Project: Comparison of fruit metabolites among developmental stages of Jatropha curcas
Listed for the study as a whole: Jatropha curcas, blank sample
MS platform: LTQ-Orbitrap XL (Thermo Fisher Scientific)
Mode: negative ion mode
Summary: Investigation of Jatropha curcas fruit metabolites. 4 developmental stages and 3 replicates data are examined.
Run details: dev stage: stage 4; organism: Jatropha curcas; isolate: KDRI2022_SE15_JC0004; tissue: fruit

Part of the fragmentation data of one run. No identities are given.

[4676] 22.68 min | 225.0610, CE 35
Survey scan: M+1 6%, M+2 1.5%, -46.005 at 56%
mass/charge,I
178.9326,1000
207.0911,314

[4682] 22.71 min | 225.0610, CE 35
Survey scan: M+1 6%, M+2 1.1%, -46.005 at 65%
mass/charge,I
179.0406,1000
207.0776,278

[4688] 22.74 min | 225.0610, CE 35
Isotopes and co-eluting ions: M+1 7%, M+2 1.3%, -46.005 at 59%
mass/charge,I
179.0215,1000
207.1095,396

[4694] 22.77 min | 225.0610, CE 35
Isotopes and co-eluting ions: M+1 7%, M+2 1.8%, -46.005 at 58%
mass/charge,I
178.9304,1000
207.1035,370

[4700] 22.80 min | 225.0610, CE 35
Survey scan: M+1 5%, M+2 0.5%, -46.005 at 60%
mass/charge,I
178.9965,1000
207.0327,315

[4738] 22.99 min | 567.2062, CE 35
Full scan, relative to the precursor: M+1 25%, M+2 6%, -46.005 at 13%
mass/charge,I
521.0153,1000
477.0801,81
387.2492,78
447.0792,68
357.1375,55

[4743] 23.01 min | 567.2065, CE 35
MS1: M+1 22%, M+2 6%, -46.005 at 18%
mass/charge,I
520.9761,1000
491.2949,48

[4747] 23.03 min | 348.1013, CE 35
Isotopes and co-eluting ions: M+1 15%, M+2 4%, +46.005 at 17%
mass/charge,I
207.0467,1000
304.0106,805

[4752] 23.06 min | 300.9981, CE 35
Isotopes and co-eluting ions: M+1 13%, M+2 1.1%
mass/charge,I
257.0067,1000
228.9844,829
185.0588,393
284.0579,328
200.9718,160
245.1069,89
213.0550,82
283.1365,78
258.1317,77
273.0739,75
230.0120,56
173.1113,48
254.9971,41

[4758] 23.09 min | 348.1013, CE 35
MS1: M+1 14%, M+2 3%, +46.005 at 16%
mass/charge,I
207.0319,1000
304.0670,786

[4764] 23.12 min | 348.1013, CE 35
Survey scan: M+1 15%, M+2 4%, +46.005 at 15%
mass/charge,I
207.0501,1000
304.0811,874

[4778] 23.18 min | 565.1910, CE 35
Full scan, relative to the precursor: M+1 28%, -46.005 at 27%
mass/charge,I
555.4274,1000
489.3441,783
542.5642,679
301.1466,523
519.1655,425
528.9387,357
547.1332,327
537.3380,273
541.8043,251
518.4818,215
440.4332,179
490.5670,156
383.3399,146
522.5344,146

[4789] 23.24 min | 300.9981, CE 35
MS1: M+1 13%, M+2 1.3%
mass/charge,I
257.0066,1000
229.0795,780
185.0443,386
284.0449,355
201.0099,174
245.0345,91
258.1142,71
213.1068,57
273.0298,57
172.9958,48
230.1041,43

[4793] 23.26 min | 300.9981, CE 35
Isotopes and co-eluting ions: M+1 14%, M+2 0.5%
mass/charge,I
257.0352,1000
229.0035,708
184.9969,373
284.0330,322
201.0717,140
212.9989,72
245.0134,72
258.0732,66
273.0406,55
157.0946,43
173.1499,41

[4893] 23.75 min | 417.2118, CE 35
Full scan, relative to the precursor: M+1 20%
mass/charge,I
371.2037,1000

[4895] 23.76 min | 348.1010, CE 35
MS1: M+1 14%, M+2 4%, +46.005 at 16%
mass/charge,I
207.0635,1000
304.0681,809

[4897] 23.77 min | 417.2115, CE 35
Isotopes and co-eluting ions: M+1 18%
mass/charge,I
371.1799,1000

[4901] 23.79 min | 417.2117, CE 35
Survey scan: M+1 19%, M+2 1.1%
mass/charge,I
371.1342,1000

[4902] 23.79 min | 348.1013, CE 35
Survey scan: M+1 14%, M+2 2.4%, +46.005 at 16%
mass/charge,I
207.0230,1000
304.0346,821

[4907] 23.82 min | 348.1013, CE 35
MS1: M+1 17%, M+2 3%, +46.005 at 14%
mass/charge,I
207.0371,1000
304.1051,802

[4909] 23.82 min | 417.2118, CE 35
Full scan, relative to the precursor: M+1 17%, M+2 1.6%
mass/charge,I
371.1987,1000

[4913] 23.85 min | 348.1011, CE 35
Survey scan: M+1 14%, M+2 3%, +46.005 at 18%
mass/charge,I
207.0728,1000
304.0173,817

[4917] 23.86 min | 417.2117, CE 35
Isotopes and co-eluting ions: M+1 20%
mass/charge,I
371.2000,1000

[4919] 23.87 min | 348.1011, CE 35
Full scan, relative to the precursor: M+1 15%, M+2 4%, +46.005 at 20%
mass/charge,I
207.0321,1000
304.0500,857

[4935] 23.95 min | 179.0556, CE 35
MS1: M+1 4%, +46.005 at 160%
mass/charge,I
160.9714,1000
143.1287,612
89.0460,512
118.9958,398
131.0000,204
135.0816,203
112.9451,131
149.1426,93

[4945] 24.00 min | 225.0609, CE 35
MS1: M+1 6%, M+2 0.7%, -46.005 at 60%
mass/charge,I
179.0368,1000
207.0361,54

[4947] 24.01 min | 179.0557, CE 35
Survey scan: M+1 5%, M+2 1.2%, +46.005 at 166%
mass/charge,I
160.9988,1000
143.0909,589
88.9764,537
119.0312,366
135.0559,364
130.9849,258
159.0184,151
87.0723,149
149.1092,132
113.1157,97
141.0869,45
124.9286,44

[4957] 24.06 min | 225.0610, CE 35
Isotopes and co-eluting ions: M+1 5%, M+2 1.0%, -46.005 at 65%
mass/charge,I
179.0517,1000
207.0885,71

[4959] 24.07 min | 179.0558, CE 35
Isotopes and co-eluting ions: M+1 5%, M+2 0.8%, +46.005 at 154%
mass/charge,I
160.9124,1000
89.0534,702
143.0866,633
118.9383,453
131.0286,174
135.0461,148
87.0439,106
113.0792,106
141.1195,81
149.0825,80
107.0177,74
71.0639,56
117.0614,43
158.9158,42

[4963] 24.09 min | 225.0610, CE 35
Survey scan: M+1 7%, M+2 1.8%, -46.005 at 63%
mass/charge,I
179.0956,1000
207.0970,54

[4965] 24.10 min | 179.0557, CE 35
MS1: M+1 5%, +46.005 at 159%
mass/charge,I
161.0283,1000
143.0264,663
89.0544,632
118.9486,388
135.0057,217
112.9093,209
131.0548,141
149.0885,104
117.0039,82
87.0692,51
99.0633,48

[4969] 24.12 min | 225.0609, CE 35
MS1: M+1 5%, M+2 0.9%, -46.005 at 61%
mass/charge,I
179.0043,1000
207.1698,44

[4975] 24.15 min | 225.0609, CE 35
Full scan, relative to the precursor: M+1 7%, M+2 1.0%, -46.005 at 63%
mass/charge,I
179.0222,1000
207.0829,60

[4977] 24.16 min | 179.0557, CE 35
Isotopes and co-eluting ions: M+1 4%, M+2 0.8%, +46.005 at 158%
mass/charge,I
161.0313,1000
89.0081,749
143.0992,721
118.9716,340
135.0996,246
130.9318,235
113.0452,193
159.0509,166
87.0889,100
149.0204,48

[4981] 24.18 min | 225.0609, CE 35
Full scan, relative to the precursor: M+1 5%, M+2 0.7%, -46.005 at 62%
mass/charge,I
179.0599,1000
207.1320,49

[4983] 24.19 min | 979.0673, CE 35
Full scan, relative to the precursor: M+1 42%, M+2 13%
mass/charge,I
960.7861,1000

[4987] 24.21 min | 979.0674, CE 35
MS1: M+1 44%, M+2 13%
mass/charge,I
960.7808,1000

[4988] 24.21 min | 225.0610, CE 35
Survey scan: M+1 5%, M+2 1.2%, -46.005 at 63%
mass/charge,I
178.9703,1000

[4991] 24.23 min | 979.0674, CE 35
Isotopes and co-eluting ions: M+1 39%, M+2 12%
mass/charge,I
960.8325,1000

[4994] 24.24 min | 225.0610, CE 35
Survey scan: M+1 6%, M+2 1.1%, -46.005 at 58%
mass/charge,I
179.0156,1000
207.1462,66

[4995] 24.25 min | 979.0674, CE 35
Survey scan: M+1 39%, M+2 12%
mass/charge,I
961.8035,1000

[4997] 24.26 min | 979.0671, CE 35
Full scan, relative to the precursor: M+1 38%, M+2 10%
mass/charge,I
960.7411,1000

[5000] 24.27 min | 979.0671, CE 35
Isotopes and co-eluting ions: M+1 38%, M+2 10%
mass/charge,I
961.8499,1000
961.0091,300

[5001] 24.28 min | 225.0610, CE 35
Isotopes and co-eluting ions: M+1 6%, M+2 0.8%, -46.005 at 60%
mass/charge,I
179.0722,1000
207.1468,51

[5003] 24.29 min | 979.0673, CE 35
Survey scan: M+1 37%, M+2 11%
mass/charge,I
960.8191,1000

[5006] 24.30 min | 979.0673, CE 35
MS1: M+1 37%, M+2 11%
mass/charge,I
961.8808,1000
961.0083,551

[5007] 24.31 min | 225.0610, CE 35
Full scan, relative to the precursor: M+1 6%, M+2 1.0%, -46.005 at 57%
mass/charge,I
179.0361,1000
207.0465,40

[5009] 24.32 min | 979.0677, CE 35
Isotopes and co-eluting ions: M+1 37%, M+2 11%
mass/charge,I
960.7402,1000

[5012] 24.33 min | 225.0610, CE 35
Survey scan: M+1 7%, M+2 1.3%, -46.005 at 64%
mass/charge,I
178.9863,1000

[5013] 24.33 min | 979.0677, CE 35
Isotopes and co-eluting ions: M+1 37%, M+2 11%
mass/charge,I
961.8544,1000
961.2129,119

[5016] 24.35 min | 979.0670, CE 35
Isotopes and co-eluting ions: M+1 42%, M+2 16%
mass/charge,I
960.8245,1000

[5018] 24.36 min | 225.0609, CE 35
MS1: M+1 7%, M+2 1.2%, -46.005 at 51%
mass/charge,I
178.9860,1000
207.1556,48

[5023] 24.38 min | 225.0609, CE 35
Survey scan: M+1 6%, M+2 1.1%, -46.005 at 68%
mass/charge,I
179.0683,1000
207.2005,41

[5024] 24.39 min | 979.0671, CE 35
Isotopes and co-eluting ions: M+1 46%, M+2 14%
mass/charge,I
960.7798,1000

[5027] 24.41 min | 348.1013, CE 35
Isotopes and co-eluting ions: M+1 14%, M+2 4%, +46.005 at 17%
mass/charge,I
207.0387,1000
304.1615,841

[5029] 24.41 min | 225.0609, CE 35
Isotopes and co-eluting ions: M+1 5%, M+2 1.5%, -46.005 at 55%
mass/charge,I
179.0501,1000
207.1024,56

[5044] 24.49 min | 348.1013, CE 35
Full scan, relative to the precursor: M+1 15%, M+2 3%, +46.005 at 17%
mass/charge,I
207.1075,1000
304.1261,843

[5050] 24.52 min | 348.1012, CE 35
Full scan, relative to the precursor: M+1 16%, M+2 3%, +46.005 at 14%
mass/charge,I
207.0537,1000
304.1005,773

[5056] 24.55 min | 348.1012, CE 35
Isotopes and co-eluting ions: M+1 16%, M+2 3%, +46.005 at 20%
mass/charge,I
207.0543,1000
304.0736,896

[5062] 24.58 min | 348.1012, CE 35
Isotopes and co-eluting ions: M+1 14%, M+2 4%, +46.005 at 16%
mass/charge,I
207.0680,1000
304.0049,813

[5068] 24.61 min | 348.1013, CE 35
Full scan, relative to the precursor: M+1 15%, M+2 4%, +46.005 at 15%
mass/charge,I
207.0774,1000
304.0459,870

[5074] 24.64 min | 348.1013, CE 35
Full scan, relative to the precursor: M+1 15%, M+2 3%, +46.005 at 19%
mass/charge,I
207.0403,1000
304.0952,858

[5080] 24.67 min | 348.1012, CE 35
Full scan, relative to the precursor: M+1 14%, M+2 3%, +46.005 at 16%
mass/charge,I
207.0794,1000
304.0468,802

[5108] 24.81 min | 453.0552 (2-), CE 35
mass/charge,I
377.1015,1000
736.9872,687
169.0022,317
738.0827,224
377.7227,192
584.9882,164
301.1359,116
586.1011,49
368.2087,41

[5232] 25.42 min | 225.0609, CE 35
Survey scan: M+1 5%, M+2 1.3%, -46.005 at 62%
mass/charge,I
179.0469,1000

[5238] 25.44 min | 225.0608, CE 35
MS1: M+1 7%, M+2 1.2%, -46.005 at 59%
mass/charge,I
179.0349,1000

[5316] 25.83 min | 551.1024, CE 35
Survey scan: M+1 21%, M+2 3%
mass/charge,I
343.0267,1000

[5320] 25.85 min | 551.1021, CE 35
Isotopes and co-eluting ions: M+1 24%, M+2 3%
mass/charge,I
343.0313,1000

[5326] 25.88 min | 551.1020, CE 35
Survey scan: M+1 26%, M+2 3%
mass/charge,I
343.0524,1000

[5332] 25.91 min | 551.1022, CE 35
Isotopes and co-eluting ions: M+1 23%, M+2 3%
mass/charge,I
343.0598,1000

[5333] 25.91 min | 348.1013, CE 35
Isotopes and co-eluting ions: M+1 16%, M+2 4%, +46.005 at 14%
mass/charge,I
207.0491,1000
304.0230,833

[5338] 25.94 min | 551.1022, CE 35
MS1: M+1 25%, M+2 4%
mass/charge,I
343.0001,1000

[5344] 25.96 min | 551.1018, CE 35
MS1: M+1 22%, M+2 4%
mass/charge,I
343.0565,1000

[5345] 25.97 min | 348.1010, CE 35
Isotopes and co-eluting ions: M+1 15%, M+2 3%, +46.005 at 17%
mass/charge,I
207.0466,1000
304.0944,827

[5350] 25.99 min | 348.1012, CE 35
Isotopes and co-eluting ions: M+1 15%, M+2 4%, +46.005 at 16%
mass/charge,I
207.0709,1000
304.0584,866

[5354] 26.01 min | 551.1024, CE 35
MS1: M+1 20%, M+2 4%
mass/charge,I
343.0202,1000

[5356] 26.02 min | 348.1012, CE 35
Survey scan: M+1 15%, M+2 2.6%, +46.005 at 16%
mass/charge,I
207.0322,1000
304.0477,918

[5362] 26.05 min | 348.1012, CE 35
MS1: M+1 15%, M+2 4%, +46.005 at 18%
mass/charge,I
207.0567,1000
304.0645,802

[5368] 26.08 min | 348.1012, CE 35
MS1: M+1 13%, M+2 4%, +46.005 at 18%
mass/charge,I
207.0168,1000
304.0376,784

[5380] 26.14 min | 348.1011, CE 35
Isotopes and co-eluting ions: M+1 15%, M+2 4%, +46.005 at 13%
mass/charge,I
207.1007,1000
304.0684,819

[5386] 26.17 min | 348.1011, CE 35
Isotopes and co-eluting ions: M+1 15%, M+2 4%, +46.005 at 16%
mass/charge,I
207.1087,1000
304.0486,820

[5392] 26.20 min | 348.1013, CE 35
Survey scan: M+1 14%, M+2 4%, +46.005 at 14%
mass/charge,I
207.0794,1000
304.0458,809

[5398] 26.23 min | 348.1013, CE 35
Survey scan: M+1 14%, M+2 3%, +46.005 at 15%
mass/charge,I
207.0725,1000
303.9984,849

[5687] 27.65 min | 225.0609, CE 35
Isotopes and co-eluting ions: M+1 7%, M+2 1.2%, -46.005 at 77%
mass/charge,I
179.0290,1000
207.0767,41

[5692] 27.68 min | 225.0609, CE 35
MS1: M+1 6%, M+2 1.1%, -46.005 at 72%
mass/charge,I
179.0344,1000
207.0177,48

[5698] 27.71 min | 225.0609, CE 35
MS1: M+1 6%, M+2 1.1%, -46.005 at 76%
mass/charge,I
178.9800,1000

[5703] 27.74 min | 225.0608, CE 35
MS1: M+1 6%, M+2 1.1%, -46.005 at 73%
mass/charge,I
179.1167,1000
207.0933,51

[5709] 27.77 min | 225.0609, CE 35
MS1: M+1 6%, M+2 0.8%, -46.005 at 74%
mass/charge,I
178.9937,1000

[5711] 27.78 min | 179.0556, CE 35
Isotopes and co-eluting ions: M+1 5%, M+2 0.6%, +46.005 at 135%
mass/charge,I
161.0389,1000
143.0881,875
88.9426,781
119.0518,322
131.0233,207
134.9019,132
113.0547,116
101.0394,113
159.1017,111
116.9456,106
149.0694,105
87.0538,51
71.0353,44

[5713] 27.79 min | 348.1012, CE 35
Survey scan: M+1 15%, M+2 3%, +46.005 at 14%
mass/charge,I
207.1027,1000
304.0790,890

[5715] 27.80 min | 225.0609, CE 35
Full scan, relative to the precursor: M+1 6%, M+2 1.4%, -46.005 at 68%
mass/charge,I
178.9549,1000
